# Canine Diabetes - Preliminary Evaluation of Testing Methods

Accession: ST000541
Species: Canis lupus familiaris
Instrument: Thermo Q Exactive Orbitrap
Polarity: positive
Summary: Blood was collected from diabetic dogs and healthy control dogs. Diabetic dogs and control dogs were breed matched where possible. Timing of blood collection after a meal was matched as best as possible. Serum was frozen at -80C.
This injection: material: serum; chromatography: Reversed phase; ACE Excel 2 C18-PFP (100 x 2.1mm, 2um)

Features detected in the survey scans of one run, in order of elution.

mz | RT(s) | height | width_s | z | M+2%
149.0819 | 3 | 1.1e6 | 1 | - | -
153.0887 | 3 | 3.1e5 | 1 | - | -
126.0772 | 4 | 4.9e5 | 1 | - | -
127.0613 | 4 | 4.4e5 | 1 | - | -
154.0832 | 4 | 3.7e5 | 2 | - | -
152.0675 | 4 | 3.7e5 | 1 | - | -
153.0515 | 4 | 3.6e5 | 1 | - | -
141.0879 | 4 | 3.3e5 | 1 | - | -
156.0510 | 4 | 2.9e5 | 1 | - | -
137.0567 | 4 | 2.4e5 | 1 | - | -
143.0673 | 4 | 2.3e5 | 1 | - | -
179.0786 | 4 | 1.8e5 | 1 | - | -
100.0504 | 4 | 1.8e5 | 1 | - | -
168.0988 | 4 | 1.7e5 | 1 | - | -
247.1659 | 4 | 1.0e6 | 1 | - | -
788.6149 | 4 | 9.1e5 | 1 | 1 | -
806.5671 | 4 | 8.6e5 | 1 | 1 | -
130.5331 | 4 | 7.6e5 | 1 | - | -
126.1024 | 4 | 6.2e5 | 1 | - | -
87.0917 | 4 | 5.1e5 | 1 | - | -
780.5503 | 4 | 4.7e5 | 1 | - | -
103.0864 | 4 | 4.3e5 | 1 | - | -
87.0554 | 4 | 4.1e5 | 1 | - | -
97.0760 | 4 | 3.7e5 | 1 | - | -
794.6092 | 4 | 3.7e5 | 1 | - | -
166.0973 | 4 | 3.4e5 | 1 | - | -
812.6139 | 4 | 3.2e5 | 1 | 1 | -
121.0508 | 4 | 3.0e5 | 1 | - | -
108.5177 | 4 | 2.8e5 | 2 | - | -
126.0661 | 4 | 2.4e5 | 1 | - | -
140.0567 | 4 | 2.4e5 | 1 | - | -
115.0502 | 4 | 2.0e5 | 1 | - | -
119.5170 | 4 | 1.9e5 | 1 | - | -
768.5893 | 4 | 1.9e5 | 1 | - | -
185.9822 | 4 | 1.9e5 | 1 | - | -
103.0612 | 4 | 1.8e5 | 1 | - | -
225.9904 | 4 | 1.7e5 | 1 | - | -
139.9876 | 4 | 1.2e6 | 1 | - | -
782.5678 | 4 | 1.1e6 | 1 | 1 | -
419.7544 | 4 | 1.1e6 | 1 | 2 | -
808.5825 | 4 | 9.4e5 | 1 | 1 | -
146.9799 | 4 | 8.7e5 | 1 | - | -
418.7470 | 4 | 7.6e5 | 1 | 2 | -
105.0422 | 4 | 6.9e5 | 1 | - | -
810.5978 | 4 | 6.8e5 | 1 | 1 | -
100.0137 | 4 | 6.7e5 | 1 | - | -
242.2834 | 4 | 6.2e5 | 1 | - | -
77.5000 | 4 | 5.8e5 | 1 | - | -
165.0905 | 4 | 5.4e5 | 1 | - | -
120.0148 | 4 | 5.3e5 | 1 | - | -
406.2478 | 4 | 5.0e5 | 1 | - | -
369.3507 | 4 | 4.7e5 | 1 | - | -
430.7475 | 4 | 4.6e5 | 1 | 2 | -
420.7605 | 4 | 4.5e5 | 1 | - | -
756.5530 | 4 | 4.4e5 | 1 | 1 | -
432.7617 | 4 | 4.0e5 | 1 | 2 | -
421.7713 | 4 | 3.8e5 | 1 | 2 | -
165.1133 | 4 | 3.5e5 | 1 | - | -
125.0819 | 4 | 3.0e5 | 1 | - | -
133.5298 | 4 | 2.9e5 | 1 | - | -
254.9147 | 4 | 2.7e5 | 1 | - | -
70.9912 | 4 | 2.5e5 | 1 | - | -
142.9909 | 4 | 2.4e5 | 1 | - | -
125.0706 | 4 | 2.2e5 | 1 | - | -
145.9540 | 4 | 2.2e5 | 1 | - | -
432.2566 | 4 | 2.2e5 | 1 | - | -
133.0323 | 4 | 2.1e5 | 1 | - | -
115.0863 | 4 | 2.1e5 | 1 | - | -
241.8833 | 4 | 2.1e5 | 1 | - | -
165.9826 | 4 | 2.1e5 | 1 | - | -
425.7549 | 4 | 1.9e5 | 1 | - | -
417.7407 | 4 | 1.7e5 | 1 | - | -
114.0163 | 4 | 1.3e6 | 1 | - | -
226.0114 | 4 | 8.8e5 | 1 | - | -
282.9096 | 4 | 8.7e5 | 1 | - | -
132.0352 | 4 | 8.3e5 | 1 | - | -
100.0109 | 4 | 7.2e5 | 1 | - | -
101.5086 | 4 | 6.4e5 | 1 | - | -
91.0084 | 4 | 5.4e5 | 1 | - | -
153.9928 | 4 | 5.4e5 | 1 | - | -
105.5197 | 4 | 5.4e5 | 1 | - | -
92.5032 | 4 | 5.3e5 | 1 | - | -
140.9955 | 4 | 5.2e5 | 1 | - | -
113.5180 | 4 | 5.2e5 | 1 | - | -
118.0277 | 4 | 5.2e5 | 1 | - | -
163.9907 | 4 | 5.0e5 | 1 | - | -
91.0056 | 4 | 4.8e5 | 1 | - | -
205.0167 | 4 | 4.5e5 | 1 | - | -
78.9988 | 4 | 3.8e5 | 1 | - | -
122.9639 | 4 | 3.6e5 | 1 | - | -
228.0069 | 4 | 2.9e5 | 1 | - | -
209.9457 | 4 | 2.0e5 | 1 | - | -
123.0913 | 4 | 2.0e5 | 1 | - | -
127.0866 | 4 | 1.8e5 | 1 | - | -
119.0253 | 4 | 1.2e6 | 1 | - | -
287.8878 | 4 | 1.2e6 | 1 | - | -
139.9629 | 4 | 9.4e5 | 1 | - | -
200.9953 | 4 | 8.0e5 | 1 | - | -
154.4853 | 4 | 7.8e5 | 1 | - | -
152.9945 | 4 | 6.8e5 | 1 | - | -
137.9873 | 4 | 6.0e5 | 1 | - | -
168.9873 | 4 | 6.0e5 | 1 | - | -
107.5173 | 4 | 5.8e5 | 1 | - | -
197.0005 | 4 | 5.7e5 | 2 | - | -
300.9197 | 4 | 5.7e5 | 1 | - | -
87.0040 | 4 | 4.3e5 | 1 | - | -
138.4950 | 4 | 4.2e5 | 1 | - | -
77.0009 | 4 | 3.9e5 | 1 | - | -
103.0316 | 4 | 3.9e5 | 1 | - | -
119.5226 | 4 | 3.9e5 | 1 | - | -
96.5145 | 4 | 3.8e5 | 1 | - | -
123.0488 | 4 | 3.8e5 | 1 | - | -
196.0165 | 4 | 3.5e5 | 1 | - | -
201.9905 | 4 | 3.4e5 | 1 | - | -
271.9160 | 4 | 3.3e5 | 1 | - | -
84.0637 | 4 | 3.3e5 | 2 | - | -
163.4906 | 4 | 3.2e5 | 1 | - | -
234.9557 | 4 | 2.9e5 | 1 | - | -
147.9758 | 4 | 2.7e5 | 1 | - | -
131.9740 | 4 | 2.7e5 | 1 | - | -
155.9738 | 4 | 2.5e5 | 2 | - | -
96.9603 | 4 | 2.5e5 | 1 | - | -
161.0022 | 4 | 2.3e5 | 2 | - | -
72.9368 | 4 | 1.9e5 | 1 | - | -
302.9186 | 4 | 1.9e5 | 1 | - | -
78.5002 | 4 | 1.9e5 | 1 | - | -
100.0756 | 4 | 1.8e5 | 33 | - | -
108.0150 | 4 | 1.7e5 | 1 | - | -
130.5215 | 4 | 7.7e5 | 1 | - | -
195.9930 | 4 | 6.3e5 | 2 | - | -
116.5240 | 4 | 5.9e5 | 1 | - | -
119.0134 | 4 | 4.6e5 | 1 | - | -
167.9982 | 4 | 3.8e5 | 1 | - | -
149.9876 | 4 | 3.3e5 | 1 | - | -
223.9878 | 4 | 3.3e5 | 2 | - | -
147.9702 | 4 | 3.2e5 | 1 | - | -
125.5293 | 4 | 2.8e5 | 1 | - | -
126.9717 | 4 | 2.3e5 | 1 | - | -
75.0553 | 4 | 2.1e5 | 3 | - | -
108.0227 | 4 | 1.7e5 | 1 | - | -
130.9661 | 5 | 1.2e6 | 2 | - | -
86.0964 | 5 | 4.0e5 | 5 | - | -
156.9657 | 5 | 1.9e5 | 7 | - | -
104.1069 | 6 | 5.1e5 | 20 | - | -
172.9768 | 7 | 2.0e5 | 11 | - | -
108.0444 | 8 | 1.7e5 | 17 | - | -
176.9716 | 8 | 4.3e5 | 31 | - | -
163.0454 | 8 | 1.9e5 | 16 | - | -
102.0629 | 8 | 1.7e5 | 12 | - | -
185.0229 | 9 | 6.2e5 | 16 | 1 | -
85.0284 | 9 | 3.6e5 | 32 | - | -
86.0600 | 9 | 2.6e5 | 33 | - | -
99.0804 | 9 | 3.7e5 | 18 | - | -
113.0345 | 9 | 2.0e5 | 33 | - | -
87.0441 | 9 | 1.0e6 | 15 | 1 | -
94.0054 | 9 | 4.9e5 | 19 | - | -
85.0648 | 9 | 4.1e5 | 16 | - | -
97.0648 | 9 | 2.8e5 | 19 | - | -
84.0444 | 9 | 1.8e5 | 33 | - | -
127.1116 | 10 | 3.6e5 | 29 | - | -
96.0025 | 10 | 1.7e5 | 16 | - | -
95.0855 | 10 | 1.7e5 | 26 | - | -
111.0803 | 10 | 5.2e5 | 25 | - | -
113.0960 | 10 | 4.2e5 | 22 | - | -
109.1011 | 10 | 2.8e5 | 27 | - | -
113.0596 | 10 | 7.7e5 | 32 | - | -
125.0960 | 11 | 5.2e5 | 28 | - | -
186.9559 | 12 | 3.0e5 | 32 | - | -
143.1064 | 12 | 8.8e5 | 25 | - | -
200.9952 | 12 | 6.9e5 | 28 | 1 | -
88.0393 | 12 | 2.8e5 | 28 | - | -
171.1376 | 12 | 2.7e5 | 31 | - | -
81.0699 | 12 | 1.8e5 | 19 | - | -
141.1271 | 12 | 1.7e5 | 29 | - | -
88.0757 | 13 | 5.2e5 | 32 | - | -
112.0392 | 13 | 1.8e5 | 28 | - | -
99.0441 | 13 | 4.7e5 | 32 | - | -
117.0545 | 13 | 4.0e5 | 31 | - | -
102.0548 | 13 | 3.3e5 | 32 | - | -
128.0704 | 13 | 2.6e5 | 32 | 1 | -
157.1220 | 13 | 4.8e5 | 31 | - | -
131.0701 | 13 | 1.8e5 | 32 | - | -
153.0907 | 13 | 1.7e5 | 31 | - | -
127.0752 | 14 | 5.7e5 | 31 | - | -
114.0549 | 14 | 4.5e5 | 32 | 1 | -
203.0334 | 14 | 2.4e5 | 23 | - | -
102.0912 | 14 | 3.0e5 | 34 | - | -
143.0701 | 14 | 2.8e5 | 31 | - | -
139.1116 | 14 | 2.8e5 | 31 | - | -
157.0857 | 14 | 2.3e5 | 31 | - | -
108.5363 | 14 | 6.7e5 | 22 | - | -
139.0752 | 15 | 2.4e5 | 31 | - | -
111.0439 | 15 | 2.2e5 | 32 | - | -
155.1063 | 15 | 2.2e5 | 31 | - | -
141.0908 | 15 | 4.2e5 | 31 | - | -
129.0547 | 15 | 3.5e5 | 29 | - | -
125.0596 | 15 | 2.7e5 | 32 | - | -
100.0392 | 15 | 2.7e5 | 32 | - | -
177.9794 | 17 | 3.6e5 | 26 | - | -
115.0389 | 17 | 2.5e5 | 29 | - | -
